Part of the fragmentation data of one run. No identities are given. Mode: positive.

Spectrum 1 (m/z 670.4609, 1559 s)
(670.4615, 100%)
(309.2788, 3%)
(310.2827, 1%)

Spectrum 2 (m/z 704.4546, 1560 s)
(670.4608, 100%)
(670.9623, 79%)
(671.4639, 32%)
(671.9661, 11%)

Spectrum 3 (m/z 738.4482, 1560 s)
(670.4614, 100%)
(670.9630, 79%)
(671.4648, 31%)
(671.9661, 13%)

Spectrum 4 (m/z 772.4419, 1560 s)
(670.4621, 100%)
(670.9637, 77%)
(671.4655, 31%)
(671.9664, 14%)

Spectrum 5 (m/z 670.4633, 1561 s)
(670.4613, 100%)
(309.2792, 4%)
(310.2825, 1%)

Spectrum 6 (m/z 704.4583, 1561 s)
(670.4619, 100%)
(670.9636, 79%)
(671.4649, 33%)
(671.9674, 10%)

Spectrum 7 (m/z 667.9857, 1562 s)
(309.2787, 100%)
(310.2816, 26%)
(81.0699, 5%)
(265.2532, 5%)
(83.0854, 4%)
(318.2526, 3%)
(95.0858, 3%)
(311.2852, 3%)

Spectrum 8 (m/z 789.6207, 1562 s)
(789.6200, 100%)
(670.4614, 29%)
(670.9633, 20%)
(671.4656, 7%)
(657.4549, 4%)
(617.5129, 4%)
(657.9562, 3%)
(671.9641, 2%)

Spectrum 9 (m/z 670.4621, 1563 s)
(670.4612, 100%)
(309.2785, 3%)
(310.2819, 1%)

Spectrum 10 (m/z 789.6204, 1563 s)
(789.6193, 100%)
(670.4611, 8%)
(670.9620, 5%)
(657.4538, 2%)
(617.5106, 2%)
(671.4604, 2%)
(129.9882, 1%)
(657.9558, 1%)

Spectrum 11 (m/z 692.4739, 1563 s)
(692.4745, 100%)
(657.4538, 11%)
(657.9554, 9%)
(658.4559, 3%)
(309.2784, 3%)
(658.9568, 1%)
(310.2808, 1%)

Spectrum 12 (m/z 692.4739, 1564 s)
(692.4743, 100%)
(657.4534, 5%)
(309.2783, 4%)
(657.9539, 4%)
(658.4537, 1%)
(310.2826, 1%)

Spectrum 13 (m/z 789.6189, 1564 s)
(789.6185, 100%)
(670.9604, 1%)
(617.5095, 1%)
(670.4633, 1%)

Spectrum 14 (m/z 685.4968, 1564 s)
(617.5105, 100%)
(618.5131, 39%)
(90.9763, 12%)
(619.5172, 8%)
(648.9504, 4%)
(683.4691, 4%)
(683.9702, 3%)
(683.4346, 3%)

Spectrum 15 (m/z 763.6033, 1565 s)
(763.6028, 100%)
(692.9766, 6%)
(693.4755, 5%)

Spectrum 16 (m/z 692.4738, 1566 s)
(692.4746, 100%)
(309.2787, 4%)
(310.2814, 1%)
(657.4528, 1%)
(657.9558, 1%)

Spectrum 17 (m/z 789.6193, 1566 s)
(789.6194, 100%)
(617.5117, 1%)

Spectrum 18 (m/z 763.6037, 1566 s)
(763.6042, 100%)
(692.9766, 10%)
(693.4774, 5%)
(693.9783, 3%)

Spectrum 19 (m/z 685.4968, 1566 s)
(617.5098, 100%)
(618.5132, 38%)
(90.9766, 12%)
(683.9713, 7%)
(619.5150, 7%)
(683.4694, 5%)
(309.2797, 3%)

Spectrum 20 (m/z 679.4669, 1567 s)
(679.4666, 100%)
(309.2803, 4%)
(648.4484, 2%)

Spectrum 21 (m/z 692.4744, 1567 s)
(692.4742, 100%)
(309.2781, 4%)
(310.2815, 1%)

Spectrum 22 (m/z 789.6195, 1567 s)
(789.6193, 100%)
(789.5334, 1%)

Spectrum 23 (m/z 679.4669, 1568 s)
(679.4674, 100%)
(309.2789, 3%)
(310.2832, 1%)
(283.2621, 1%)

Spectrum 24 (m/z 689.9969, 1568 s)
(309.2786, 100%)
(310.2826, 21%)
(687.4526, 6%)
(81.0697, 5%)
(69.0699, 4%)
(83.0850, 4%)
(265.2530, 3%)
(689.9999, 3%)
(619.5179, 3%)
(311.2845, 3%)

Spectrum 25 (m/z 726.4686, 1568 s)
(692.4745, 100%)
(692.9760, 89%)
(693.4785, 35%)
(129.9874, 14%)
(693.9797, 12%)
(85.9974, 6%)
(617.5098, 5%)
(618.5145, 3%)

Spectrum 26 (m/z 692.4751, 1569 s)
(692.4753, 100%)
(309.2790, 5%)
(310.2826, 1%)

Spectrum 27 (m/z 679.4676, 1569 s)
(679.4673, 100%)
(309.2789, 3%)
(283.2621, 1%)

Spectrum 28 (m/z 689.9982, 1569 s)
(309.2790, 100%)
(310.2824, 25%)
(265.2529, 5%)
(69.0701, 5%)
(81.0700, 5%)
(271.1511, 4%)
(619.5193, 4%)
(95.0849, 4%)
(83.0855, 4%)
(689.9968, 4%)
(315.1776, 3%)
(687.4509, 3%)

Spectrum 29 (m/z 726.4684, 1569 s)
(692.4753, 100%)
(692.9772, 77%)
(693.4783, 31%)
(693.9787, 10%)
(129.9875, 10%)
(85.9973, 4%)
(617.5107, 3%)
(694.4808, 3%)

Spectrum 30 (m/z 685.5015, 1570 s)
(617.5104, 100%)
(618.5135, 46%)
(90.9765, 14%)
(683.9725, 12%)
(683.4727, 10%)
(619.5172, 9%)
(309.2791, 5%)

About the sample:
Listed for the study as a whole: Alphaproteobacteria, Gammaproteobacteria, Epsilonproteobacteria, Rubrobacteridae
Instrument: maXis
Sample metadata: material: bacterial cells; method: C18 reversed phase, positive ESI, maXis QToF; extract: acetone extract of biomass
Title: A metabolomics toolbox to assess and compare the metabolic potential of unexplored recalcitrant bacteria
